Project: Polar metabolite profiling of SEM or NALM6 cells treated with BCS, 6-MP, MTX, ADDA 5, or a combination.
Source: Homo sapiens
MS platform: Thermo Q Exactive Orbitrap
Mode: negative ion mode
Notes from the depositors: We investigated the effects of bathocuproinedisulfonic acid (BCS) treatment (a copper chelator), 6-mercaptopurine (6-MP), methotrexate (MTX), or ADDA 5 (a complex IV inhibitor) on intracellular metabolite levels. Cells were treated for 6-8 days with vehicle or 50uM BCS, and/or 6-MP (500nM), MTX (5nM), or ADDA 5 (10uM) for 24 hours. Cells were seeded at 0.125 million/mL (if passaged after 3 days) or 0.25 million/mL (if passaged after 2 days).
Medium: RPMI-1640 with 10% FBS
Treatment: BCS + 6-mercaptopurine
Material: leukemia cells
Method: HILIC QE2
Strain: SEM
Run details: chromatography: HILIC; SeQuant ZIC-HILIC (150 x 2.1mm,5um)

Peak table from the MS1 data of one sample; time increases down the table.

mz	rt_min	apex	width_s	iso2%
365.975	7.13	1.9e5	3	-
107.992	7.13	1.9e5	9	-
153.990	7.13	1.8e5	9	-
243.990	7.13	1.8e5	3	-
426.954	7.13	1.8e5	3	-
185.988	7.13	1.7e5	10	-
255.233	7.15	5.4e5	5	-
283.264	7.15	5.0e5	3	-
147.031	7.15	2.8e6	4	-
355.052	7.15	1.7e6	4	-
111.010	7.15	1.5e6	6	-
350.976	7.15	1.3e6	4	-
145.016	7.15	1.1e6	6	-
233.031	7.15	1.1e6	3	-
365.036	7.15	8.1e5	4	-
190.037	7.15	7.3e5	4	-
116.073	7.15	7.0e5	13	-
122.087	7.15	7.0e5	10	-
337.042	7.15	6.3e5	4	-
383.047	7.15	4.0e5	4	-
193.009	7.15	2.8e5	15	-
121.031	7.15	2.6e5	9	-
114.057	7.18	2.2e6	7	-
128.037	7.18	9.8e5	7	-
275.041	7.18	2.1e5	6	-
141.021	7.18	1.9e5	4	-
363.038	7.20	1.1e6	7	-
323.062	7.20	1.1e6	6	-
335.043	7.20	3.1e5	7	-
233.982	7.20	2.0e5	3	-
119.036	7.25	1.8e6	4	-
159.012	7.25	1.4e6	4	-
383.047	7.25	9.9e5	4	-
146.047	7.25	6.3e5	4	-
157.027	7.25	6.1e5	4	-
207.052	7.25	4.1e5	6	-
169.063	7.25	1.8e5	10	-
335.062	7.27	2.8e6	3	3
363.039	7.27	1.8e6	3	22
518.964	7.27	1.5e6	3	12
